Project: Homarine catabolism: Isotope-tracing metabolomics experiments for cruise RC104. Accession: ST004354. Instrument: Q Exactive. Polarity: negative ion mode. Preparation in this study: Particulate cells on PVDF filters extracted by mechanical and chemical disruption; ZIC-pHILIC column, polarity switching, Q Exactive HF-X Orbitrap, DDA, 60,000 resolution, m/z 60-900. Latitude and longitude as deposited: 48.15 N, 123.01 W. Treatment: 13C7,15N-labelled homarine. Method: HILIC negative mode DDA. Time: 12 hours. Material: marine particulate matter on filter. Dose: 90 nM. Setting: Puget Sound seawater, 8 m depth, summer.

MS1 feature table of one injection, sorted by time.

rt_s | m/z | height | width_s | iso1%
1438 | 154.0329 | 2.0e4 | 8 | -
1440 | 141.0488 | 3.1e4 | 37 | -
1440 | 227.0572 | 2.5e4 | 11 | -
1442 | 119.0432 | 3.2e4 | 24 | -
1442 | 143.0702 | 2.7e4 | 17 | -
1442 | 169.0721 | 2.3e4 | 16 | -
1443 | 117.0292 | 5.2e4 | 34 | -
1443 | 174.0412 | 4.5e4 | 11 | -
1443 | 107.0602 | 4.4e4 | 41 | -
1443 | 82.0479 | 4.1e4 | 48 | -
1443 | 212.0178 | 3.0e4 | 12 | -
1444 | 142.0399 | 7.0e4 | 86 | -
1444 | 107.0367 | 4.9e4 | 12 | -
1444 | 99.9877 | 4.7e4 | 58 | -
1444 | 123.0664 | 4.4e4 | 46 | -
1444 | 137.0709 | 4.1e4 | 34 | -
1444 | 67.0005 | 3.8e4 | 21 | -
1444 | 109.9983 | 3.5e4 | 27 | -
1444 | 119.0476 | 3.4e4 | 35 | -
1444 | 140.0535 | 3.0e4 | 27 | -
1444 | 247.0833 | 2.9e4 | 21 | -
1444 | 110.0710 | 2.6e4 | 9 | -
1444 | 61.0030 | 2.3e4 | 10 | -
1444 | 70.0285 | 2.2e4 | 8 | -
1445 | 211.0466 | 3.3e4 | 11 | -
1446 | 204.0519 | 5.3e4 | 40 | -
1446 | 155.0088 | 3.7e4 | 22 | -
1446 | 125.0456 | 3.6e4 | 54 | -
1446 | 229.0726 | 2.4e4 | 5 | -
1447 | 117.0290 | 6.6e4 | 8 | -
1447 | 146.0461 | 4.7e4 | 40 | -
1448 | 214.0727 | 5.9e4 | 14 | -
1448 | 196.0356 | 4.0e4 | 8 | -
1449 | 131.0450 | 6.9e4 | 11 | -
1449 | 156.0557 | 4.9e4 | 32 | -
1449 | 152.0342 | 3.6e4 | 21 | -
1450 | 167.0645 | 4.3e4 | 22 | -
1450 | 95.0319 | 3.2e4 | 8 | -
1450 | 180.0599 | 2.7e4 | 6 | -
1450 | 68.9969 | 2.2e4 | 9 | -
1451 | 107.0367 | 4.3e4 | 15 | -
1451 | 120.0317 | 4.2e4 | 5 | -
1451 | 205.0360 | 3.5e4 | 9 | -
1451 | 150.0491 | 3.1e4 | 25 | -
1451 | 208.0834 | 3.1e4 | 13 | -
1451 | 183.0595 | 2.8e4 | 9 | -
1452 | 228.0694 | 3.6e4 | 32 | -
1452 | 262.0943 | 3.3e4 | 21 | -
1452 | 163.0696 | 2.8e4 | 10 | -
1452 | 117.0030 | 2.4e4 | 13 | -
1453 | 195.0879 | 4.7e4 | 31 | -
1453 | 222.0627 | 3.4e4 | 8 | -
1453 | 137.0709 | 3.0e4 | 14 | -
1453 | 121.9984 | 2.8e4 | 17 | -
1453 | 85.9903 | 2.7e4 | 6 | -
1454 | 115.0289 | 7.0e4 | 75 | -
1454 | 176.0650 | 4.7e4 | 41 | -
1454 | 128.0089 | 4.5e4 | 32 | -
1454 | 125.0537 | 4.5e4 | 55 | -
1454 | 67.0006 | 4.1e4 | 22 | -
1454 | 173.9767 | 3.8e4 | 8 | -
1454 | 153.0771 | 3.6e4 | 5 | -
1454 | 67.0118 | 3.6e4 | 9 | -
1454 | 134.0429 | 3.0e4 | 16 | -
1454 | 155.0353 | 3.0e4 | 25 | -
1454 | 131.0239 | 2.9e4 | 7 | -
1454 | 241.0840 | 2.7e4 | 8 | -
1455 | 179.0454 | 7.3e4 | 41 | -
1455 | 162.0775 | 5.5e4 | 65 | -
1455 | 155.0564 | 4.4e4 | 25 | -
1455 | 173.0559 | 4.4e4 | 14 | -
1455 | 158.0462 | 4.1e4 | 13 | -
1455 | 112.0584 | 4.0e4 | 15 | -
1455 | 73.0394 | 3.9e4 | 5 | -
1455 | 280.9054 | 3.8e4 | 9 | -
1455 | 156.0291 | 3.8e4 | 14 | -
1455 | 234.0628 | 3.6e4 | 11 | -
1455 | 185.0558 | 3.5e4 | 5 | -
1455 | 162.0493 | 3.4e4 | 8 | -
1455 | 194.0676 | 3.0e4 | 5 | -
1455 | 160.0142 | 2.9e4 | 5 | -
1455 | 68.0241 | 2.6e4 | 15 | -
1455 | 143.0703 | 2.3e4 | 5 | -
1455 | 169.0357 | 2.3e4 | 8 | -
1456 | 133.0589 | 7.3e4 | 31 | -
1456 | 114.0296 | 6.6e4 | 41 | -
1456 | 237.0625 | 4.2e4 | 30 | -
1456 | 184.0355 | 4.1e4 | 46 | -
1456 | 152.0819 | 4.1e4 | 47 | -
1456 | 139.0331 | 3.9e4 | 32 | -
1456 | 127.0388 | 3.5e4 | 12 | -
1456 | 239.0781 | 3.5e4 | 7 | -
1457 | 162.0412 | 4.3e4 | 28 | -
1458 | 129.0909 | 4.5e4 | 62 | -
1458 | 115.0056 | 3.2e4 | 14 | -
1459 | 238.9481 | 6.2e4 | 25 | -
1459 | 188.0458 | 6.0e4 | 44 | -
1459 | 188.9536 | 6.0e4 | 19 | -
1459 | 203.0931 | 5.9e4 | 77 | -
1459 | 231.0883 | 4.5e4 | 20 | -
1459 | 202.0616 | 3.8e4 | 10 | -
1459 | 198.9554 | 3.4e4 | 14 | -
1459 | 212.1315 | 3.1e4 | 13 | -
1459 | 227.0571 | 2.8e4 | 10 | -
1460 | 120.9711 | 6.2e4 | 24 | -
1460 | 184.0620 | 5.0e4 | 55 | -
1460 | 250.0943 | 4.2e4 | 11 | -
1460 | 216.0520 | 4.0e4 | 6 | -
1460 | 236.0784 | 3.9e4 | 52 | -
1460 | 124.0221 | 3.9e4 | 45 | -
1460 | 63.9994 | 3.8e4 | 31 | -
1460 | 115.0024 | 3.5e4 | 9 | -
1460 | 149.0822 | 3.3e4 | 66 | -
1460 | 144.0404 | 3.1e4 | 17 | -
1460 | 196.0356 | 2.9e4 | 6 | -
1461 | 145.0396 | 5.6e4 | 65 | -
1461 | 193.0359 | 4.2e4 | 47 | -
1461 | 124.0266 | 4.1e4 | 26 | -
1461 | 112.9844 | 3.9e4 | 5 | -
1461 | 260.0787 | 3.8e4 | 6 | -
1461 | 98.0109 | 3.4e4 | 11 | -
1461 | 214.9331 | 2.5e4 | 6 | -
1462 | 181.0358 | 3.6e4 | 32 | -
1462 | 211.0620 | 3.6e4 | 34 | -
1463 | 176.0820 | 5.1e4 | 17 | -
1463 | 146.0463 | 4.4e4 | 18 | -
1464 | 220.0834 | 7.7e4 | 27 | -
1464 | 92.0492 | 7.3e4 | 103 | -
1465 | 181.0610 | 6.6e4 | 19 | -
1465 | 178.0725 | 5.6e4 | 42 | -
1465 | 124.0585 | 4.2e4 | 43 | -
1465 | 102.9884 | 4.1e4 | 6 | -
1467 | 157.1224 | 8.1e4 | 9 | -
1467 | 110.0109 | 2.7e4 | 6 | -
1468 | 122.0428 | 7.3e4 | 56 | -
1468 | 244.0837 | 6.5e4 | 14 | -
1468 | 105.0180 | 4.4e4 | 40 | -
1468 | 121.9984 | 4.1e4 | 13 | -
1468 | 248.0785 | 3.8e4 | 6 | -
1468 | 200.0671 | 3.1e4 | 9 | -
1469 | 288.8867 | 5.5e4 | 16 | -
1469 | 111.0381 | 4.6e4 | 36 | -
1469 | 75.0268 | 3.9e4 | 17 | -
1470 | 114.0548 | 7.2e4 | 14 | -
1470 | 153.0489 | 6.9e4 | 14 | -
1470 | 110.0364 | 4.3e4 | 46 | -
1470 | 169.0510 | 4.1e4 | 24 | -
1470 | 211.0830 | 4.1e4 | 31 | -
1471 | 192.0771 | 8.3e4 | 60 | -
1471 | 131.0447 | 6.7e4 | 10 | -
1471 | 230.9237 | 5.3e4 | 13 | -
1472 | 89.0343 | 5.2e4 | 28 | -
1473 | 173.0824 | 8.6e4 | 24 | -
1473 | 200.9566 | 5.7e4 | 11 | -
1473 | 140.0535 | 4.9e4 | 8 | -
1474 | 175.0253 | 6.2e4 | 39 | -
1474 | 304.4035 | 6.1e4 | 4 | -
1474 | 146.0462 | 5.4e4 | 8 | -
1474 | 215.0568 | 5.0e4 | 38 | -
1475 | 235.0832 | 7.5e4 | 35 | -
1475 | 158.9554 | 7.5e4 | 21 | -
1475 | 197.0673 | 6.8e4 | 33 | -
1475 | 129.0545 | 6.4e4 | 38 | -
1476 | 147.0189 | 7.7e4 | 34 | -
1476 | 165.0660 | 7.2e4 | 10 | -
1476 | 143.1067 | 6.7e4 | 25 | -
1476 | 95.0601 | 6.0e4 | 12 | -
1476 | 61.0255 | 5.6e4 | 25 | -
1477 | 220.9501 | 5.2e4 | 17 | -
1479 | 215.0093 | 8.1e4 | 14 | -
1479 | 143.0352 | 8.1e4 | 19 | -
1479 | 183.0403 | 7.5e4 | 26 | -
1479 | 206.0677 | 7.3e4 | 30 | -
1479 | 128.0090 | 6.9e4 | 14 | -
1479 | 295.9226 | 6.8e4 | 14 | -
1479 | 108.0077 | 6.4e4 | 37 | -
1479 | 147.0554 | 6.4e4 | 6 | -
1479 | 164.0649 | 6.4e4 | 22 | -
1479 | 146.0542 | 6.2e4 | 17 | -
1479 | 181.0359 | 5.3e4 | 9 | -
1480 | 157.0609 | 8.5e4 | 23 | -
1480 | 163.0252 | 7.6e4 | 9 | -
1480 | 112.0265 | 7.3e4 | 39 | -
1480 | 186.0512 | 6.5e4 | 32 | -
1480 | 142.0135 | 6.5e4 | 6 | -
1480 | 136.0393 | 5.5e4 | 7 | -
1480 | 120.0317 | 4.0e4 | 11 | -
1481 | 174.0300 | 7.4e4 | 45 | -
1481 | 210.0514 | 7.2e4 | 30 | -
1481 | 233.0676 | 7.1e4 | 24 | -
1481 | 184.0719 | 6.8e4 | 34 | -
1481 | 145.0244 | 6.7e4 | 32 | -
1481 | 107.0112 | 6.5e4 | 24 | -
1481 | 120.0272 | 6.5e4 | 30 | -
1481 | 219.0518 | 6.4e4 | 49 | -
1481 | 124.0266 | 6.2e4 | 18 | -
1481 | 248.0785 | 4.2e4 | 8 | -
1482 | 313.9023 | 7.9e4 | 7 | -
1482 | 180.9254 | 4.5e4 | 8 | -
1483 | 172.0620 | 8.4e4 | 23 | -
